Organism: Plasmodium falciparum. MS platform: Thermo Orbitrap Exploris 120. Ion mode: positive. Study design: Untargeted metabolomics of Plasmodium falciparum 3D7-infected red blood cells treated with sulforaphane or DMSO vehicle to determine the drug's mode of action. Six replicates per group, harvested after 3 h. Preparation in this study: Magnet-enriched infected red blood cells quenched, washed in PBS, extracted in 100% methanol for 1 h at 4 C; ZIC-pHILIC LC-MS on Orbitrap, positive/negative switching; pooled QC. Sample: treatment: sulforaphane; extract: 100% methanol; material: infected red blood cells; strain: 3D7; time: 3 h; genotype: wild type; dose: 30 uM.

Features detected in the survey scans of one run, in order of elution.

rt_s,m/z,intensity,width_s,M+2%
774,782.776,3.5e5,30,-
774,864.785,2.9e5,25,-
774,760.794,2.7e5,41,-
774,685.830,2.1e5,30,-
774,486.865,1.8e6,29,-
774,526.883,1.5e6,31,-
774,252.928,1.4e6,34,-
774,548.865,1.1e6,32,-
774,380.901,1.0e6,28,-
774,716.830,8.6e5,32,-
774,884.795,6.7e5,40,-
774,698.794,6.5e5,33,-
774,694.848,4.6e5,29,-
774,780.803,2.4e5,26,-
775,822.794,5.6e5,50,-
776,570.847,1.2e6,38,-
776,426.716,6.6e5,46,-
776,610.866,4.5e5,32,-
776,484.277,4.2e5,16,-
776,937.777,3.0e5,40,-
776,844.776,2.8e5,25,-
776,420.867,2.6e5,29,-
777,654.830,9.9e5,34,-
777,243.144,8.3e5,14,-
777,479.197,3.5e5,32,-
777,990.759,3.2e5,35,-
778,296.918,1.1e6,35,-
778,212.033,6.4e5,37,-
778,723.476,4.0e5,48,-
778,276.914,2.6e5,33,-
780,811.803,3.4e5,16,-
781,906.776,4.8e5,46,-
782,410.234,6.9e5,77,-
783,895.785,2.7e5,42,-
783,917.768,2.0e5,56,-
784,948.769,2.8e5,23,-
784,203.053,3.8e5,11,-
784,475.348,3.5e5,56,-
784,261.131,3.0e5,54,-
784,758.821,2.0e5,34,-
785,424.250,3.1e5,63,-
787,426.215,1.5e6,49,-
787,78.056,4.1e5,68,-
788,423.247,1.4e6,68,-
788,475.303,3.9e5,64,-
794,144.982,2.0e6,20,-
794,77.944,1.1e6,49,-
794,475.308,3.1e5,10,-
794,217.104,2.8e5,62,-
794,72.081,9.6e5,29,-
794,404.734,7.9e5,68,-
794,321.700,2.7e5,21,-
795,166.089,1.8e6,24,-
796,360.256,3.7e5,51,-
796,478.334,2.2e5,45,-
799,304.162,2.5e5,13,-
801,144.982,2.0e6,53,-
801,340.246,3.2e5,17,-
805,465.337,2.9e5,40,-
807,835.968,3.8e5,5,-
809,352.755,4.1e5,25,-
810,180.105,2.4e5,19,-
811,104.107,6.5e5,12,-
813,276.196,9.9e5,61,-
813,188.115,3.5e5,14,-
813,679.550,2.5e5,14,-
813,316.188,2.4e5,37,-
813,340.774,2.3e5,16,-
814,405.200,2.1e5,59,-
816,497.337,3.2e5,42,-
817,679.547,3.1e5,19,-
818,227.168,4.2e5,32,-
819,265.886,3.3e5,9,-
821,75.502,2.0e6,26,-
821,435.334,2.0e5,18,-
822,118.086,2.2e6,26,-
822,266.897,3.1e5,20,-
822,276.728,2.4e5,52,-
823,279.093,3.1e5,8,-
824,102.128,5.3e5,30,-
824,340.747,3.5e5,23,-
824,180.105,2.9e5,35,-
825,128.953,1.8e6,10,-
826,89.071,1.3e6,24,-
826,398.827,3.8e5,50,-
826,186.912,3.6e5,21,-
826,376.849,2.4e5,13,-
826,314.220,2.1e5,28,-
827,389.255,4.6e5,70,-
827,229.182,3.3e5,58,-
827,340.774,3.0e5,27,-
827,343.296,2.2e5,30,-
828,456.353,4.5e5,70,-
828,310.878,4.5e5,15,-
828,204.913,4.4e5,17,-
829,270.885,3.8e5,14,-
829,340.749,3.1e5,19,-
830,343.307,2.9e5,33,-
830,445.165,2.2e5,17,-
831,340.270,6.6e5,19,-
831,714.393,4.9e5,5,-
831,340.281,2.8e5,8,-
831,356.255,2.8e5,40,-
831,227.181,2.7e5,28,-
831,472.376,2.1e5,28,-
831,369.239,2.1e5,40,-
832,857.369,3.6e5,7,-
832,198.149,2.6e5,63,-
832,453.377,2.5e5,4,-
833,714.726,1.5e6,9,-
833,227.677,1.0e6,59,-
833,857.570,5.9e5,17,-
833,713.224,2.7e5,22,-
834,307.212,3.1e5,41,-
834,779.246,3.0e5,6,-
835,714.810,1.5e6,11,-
835,779.792,7.1e5,13,-
835,713.642,6.5e5,7,-
835,142.939,4.7e5,15,-
835,627.433,4.2e5,61,-
835,340.238,3.2e5,24,-
835,435.333,2.1e5,19,-
836,724.570,2.0e6,26,9
836,432.307,1.4e6,35,-
836,714.559,1.3e6,14,-
836,418.291,1.2e6,23,-
836,75.613,1.1e6,87,-
836,713.559,4.9e5,10,-
836,621.384,4.7e5,29,-
836,164.920,4.6e5,16,-
836,475.873,3.7e5,22,-
836,778.518,3.2e5,6,-
836,91.095,2.9e5,69,-
836,472.357,2.9e5,40,-
836,526.372,2.9e5,45,-
836,259.165,2.4e5,45,-
836,331.254,2.4e5,40,-
836,277.199,2.4e5,51,-
836,500.408,2.1e5,27,-
836,348.759,2.1e5,32,-
837,613.417,1.9e6,117,11
837,349.265,1.8e6,47,-
837,395.215,1.6e6,42,-
837,696.538,1.4e6,95,-
837,413.289,9.5e5,41,-
837,779.701,8.2e5,10,-
837,372.249,6.3e5,59,-
837,272.233,6.1e5,47,-
837,778.063,6.1e5,6,-
837,715.060,5.5e5,7,-
837,371.266,4.6e5,49,-
837,779.337,4.0e5,6,-
837,327.682,3.4e5,17,-
837,340.750,3.1e5,17,-
837,316.260,2.6e5,38,-
837,284.870,2.4e5,13,-
837,542.428,2.1e5,31,-
837,400.244,2.1e5,52,-
838,714.643,1.4e6,17,-
838,171.113,1.2e6,75,-
838,714.476,9.3e5,14,-
838,616.177,6.3e5,34,-
838,262.888,4.0e5,9,-
838,778.245,3.7e5,20,-
838,952.633,3.2e5,6,-
838,226.180,2.4e5,42,-
838,716.474,2.1e5,7,-
838,780.066,2.1e5,16,-
838,89.071,1.7e6,15,-
838,713.307,4.3e5,6,-
838,122.081,4.3e5,28,-
838,245.186,3.2e5,44,-
838,778.426,2.6e5,14,-
838,383.218,2.6e5,45,-
838,857.168,2.6e5,7,-
838,419.295,2.4e5,27,-
838,679.481,2.3e5,31,-
838,428.276,2.1e5,27,-
839,779.883,5.5e5,7,-
839,227.183,4.4e5,79,-
839,659.748,4.2e5,18,-
839,714.393,4.0e5,15,-
839,779.974,3.6e5,23,-
839,952.522,3.1e5,6,-
839,659.980,3.0e5,14,-
839,469.339,2.6e5,58,-
839,472.376,2.1e5,33,-
840,453.327,8.5e5,41,-
840,156.077,8.3e5,25,-
840,340.249,6.4e5,32,-
840,340.242,4.2e5,26,-
840,227.170,3.6e5,17,-
840,337.172,3.6e5,17,-
840,453.316,3.0e5,77,-
840,598.418,2.5e5,44,-
840,399.145,2.5e5,30,-
840,212.102,2.3e5,8,-
841,779.518,1.2e6,14,-
841,104.071,1.0e6,51,-
841,779.610,9.3e5,16,-
841,778.336,5.2e5,10,-
841,659.902,3.1e5,9,-
841,355.223,2.8e5,47,-
841,176.128,2.3e5,74,-
841,299.712,2.1e5,27,-
841,235.689,2.1e5,21,-
842,340.246,8.4e5,47,-
842,857.470,5.3e5,11,-
842,412.797,4.0e5,36,-
842,699.256,2.2e5,121,-
843,779.427,1.0e6,10,-
843,206.654,9.8e5,17,-
843,462.349,8.3e5,50,-
843,714.977,8.2e5,16,-
843,697.522,4.6e5,70,-
843,213.178,3.0e5,31,-
843,778.153,2.8e5,7,-
843,659.825,2.6e5,18,-
843,769.241,2.3e5,7,-
843,340.285,2.0e5,23,-
844,308.091,4.0e5,20,-
844,659.671,2.5e5,23,-
845,89.071,1.7e6,17,-
845,499.405,1.2e6,37,-
845,857.269,4.7e5,6,-
845,433.310,3.4e5,37,-
845,857.670,3.1e5,9,-
845,476.374,2.7e5,20,-
845,446.323,2.5e5,35,-
846,228.173,3.4e5,65,-
846,252.049,3.2e5,13,-
846,144.927,3.1e5,11,-
846,566.428,2.6e5,39,-
846,286.245,2.3e5,26,-
846,180.904,2.2e5,6,-
846,166.050,2.1e5,34,-
847,713.726,2.9e5,7,-
847,300.265,2.2e5,40,-
847,483.313,2.0e5,16,-
848,679.473,3.7e5,50,-
849,413.791,5.1e5,32,-
849,715.144,4.6e5,6,-
849,421.174,2.6e5,59,-
849,78.956,2.1e5,13,-
849,340.273,8.4e5,24,-
849,349.766,8.2e5,41,-
849,289.092,3.4e5,34,-
849,340.290,2.2e5,7,-
850,176.875,1.3e6,4,-
850,471.354,1.0e6,56,-
850,453.364,8.6e5,72,-
850,282.840,2.7e5,6,-
850,348.773,2.6e5,53,-
850,340.282,2.3e5,27,-
851,453.360,6.7e5,62,-
851,160.901,5.4e5,12,-
851,679.463,2.0e5,53,-
851,680.013,2.0e5,55,-
852,854.093,3.0e5,6,-
852,84.911,2.5e5,27,-
853,186.160,2.2e5,35,-
853,212.852,2.2e5,6,-
853,453.376,2.0e5,22,-
854,229.182,2.7e5,20,-
854,250.808,2.1e5,13,-
855,72.081,1.1e6,62,-
855,298.814,4.2e5,13,-
855,713.391,2.3e5,11,-
855,257.150,2.1e5,58,-
856,714.393,3.3e5,5,-
856,243.170,2.3e5,66,-
857,75.502,2.2e6,10,-
857,348.257,3.6e5,58,-
857,180.105,2.2e5,12,-
858,144.982,1.2e6,52,-
858,129.102,3.1e5,56,-
859,299.221,2.4e5,40,-
861,106.086,9.7e5,126,-
862,89.071,1.2e6,5,-
862,412.193,3.1e5,41,-
863,331.254,2.0e5,15,-
864,368.243,2.3e5,43,-
865,360.241,4.1e5,15,-
865,853.968,2.1e5,12,-
866,778.612,2.5e5,27,-
867,96.928,1.1e6,7,-
867,720.470,4.9e5,34,-
867,276.832,2.5e5,35,-
867,427.203,2.4e5,20,-
868,360.236,3.0e5,38,-
869,314.788,1.4e6,33,-
869,472.321,1.2e6,34,-
869,232.842,7.0e5,26,-
869,476.744,4.7e5,32,-
869,814.569,2.2e5,21,-
870,439.221,4.7e5,27,-
870,227.168,2.9e5,27,-
871,426.209,6.6e5,27,-
871,493.306,5.1e5,23,-
871,776.613,3.2e5,28,-
871,79.831,3.0e5,27,-
872,178.873,1.8e6,25,-
872,372.752,2.2e5,38,-
872,676.657,5.4e5,24,-
872,514.700,2.4e5,31,-
872,640.699,2.3e5,33,-
872,478.742,2.1e5,35,-
872,838.614,2.0e5,25,-
873,411.189,1.8e6,38,-
873,719.471,1.5e6,33,-
873,96.928,1.0e6,14,-
873,326.049,9.4e5,27,-
873,79.719,8.1e5,26,-
873,316.786,5.6e5,33,-
873,491.801,5.5e5,28,-
873,266.135,5.0e5,25,-
873,638.701,4.8e5,32,-
873,214.647,4.5e5,10,-
873,267.129,3.1e5,26,-
873,205.155,3.1e5,16,-
873,180.105,2.3e5,9,-
873,451.244,2.2e5,16,-
874,414.744,4.3e5,32,-
874,376.788,3.8e5,34,-
874,576.700,3.1e5,32,-
874,481.327,2.2e5,11,-
875,370.754,5.1e5,33,-
875,637.357,3.9e5,38,-
875,416.742,2.2e5,32,-
876,243.981,5.7e5,33,-
876,651.373,3.6e5,27,-
876,678.655,3.0e5,26,-
878,72.081,1.1e6,8,-
878,473.324,2.5e5,27,-
878,198.923,2.4e5,36,-
879,876.569,2.6e5,23,-
880,179.630,5.3e5,4,-
881,185.630,2.1e5,8,-
882,74.096,2.1e6,114,-
882,75.502,1.6e6,4,-
882,225.132,4.3e5,124,-
882,180.105,3.6e5,10,-
882,853.969,2.1e5,5,-
883,185.128,1.1e6,11,-
885,75.502,1.6e6,4,-
887,149.128,3.9e5,120,-
887,232.040,2.5e5,36,-
887,340.774,2.1e5,16,-
888,75.502,1.6e6,6,-
888,209.165,3.9e5,54,-
890,89.071,2.2e6,16,-
890,100.112,5.7e5,47,-
891,146.165,4.2e5,60,-
891,298.814,3.7e5,16,-
893,113.107,7.8e5,250,-
893,188.176,3.0e5,82,-
893,227.168,2.6e5,27,-
893,340.748,2.1e5,23,-
894,340.249,4.4e5,6,-
895,309.166,4.8e5,27,-
895,340.246,4.6e5,28,-
895,160.901,3.5e5,14,-
895,300.202,2.2e5,23,-
896,75.502,1.7e6,11,-
896,351.752,3.7e5,26,-
897,724.570,1.6e6,42,-
897,118.123,1.5e6,29,-
897,72.081,1.2e6,13,-
897,461.139,6.8e5,9,-
897,180.105,5.7e5,20,-
897,475.873,2.6e5,20,-
897,679.550,2.4e5,30,-
897,114.066,2.3e5,68,-
898,272.233,9.7e5,52,-
898,133.133,5.7e5,172,-
898,356.255,2.3e5,19,-
899,351.250,1.1e6,24,-
899,537.138,2.6e5,8,-
900,701.494,2.2e6,21,10
900,72.081,1.3e6,14,-
900,72.044,9.4e5,35,-
900,503.319,2.2e5,7,-
901,175.144,7.8e5,10,-
902,227.169,2.7e5,29,-
902,446.323,2.0e5,17,-
903,252.163,9.6e5,9,-
903,298.187,7.5e5,9,-
903,167.089,3.0e5,40,-
904,395.215,2.6e5,30,-
905,599.402,1.6e6,163,-
905,130.086,5.5e5,12,-
905,194.084,2.2e5,25,-
906,136.079,4.2e5,11,-
906,190.157,2.3e5,8,-
907,104.104,5.8e5,7,-
907,556.443,4.4e5,14,-
908,104.104,1.1e6,6,-
908,189.154,2.6e5,7,-
909,100.112,6.0e5,79,-
909,76.076,3.7e5,48,-
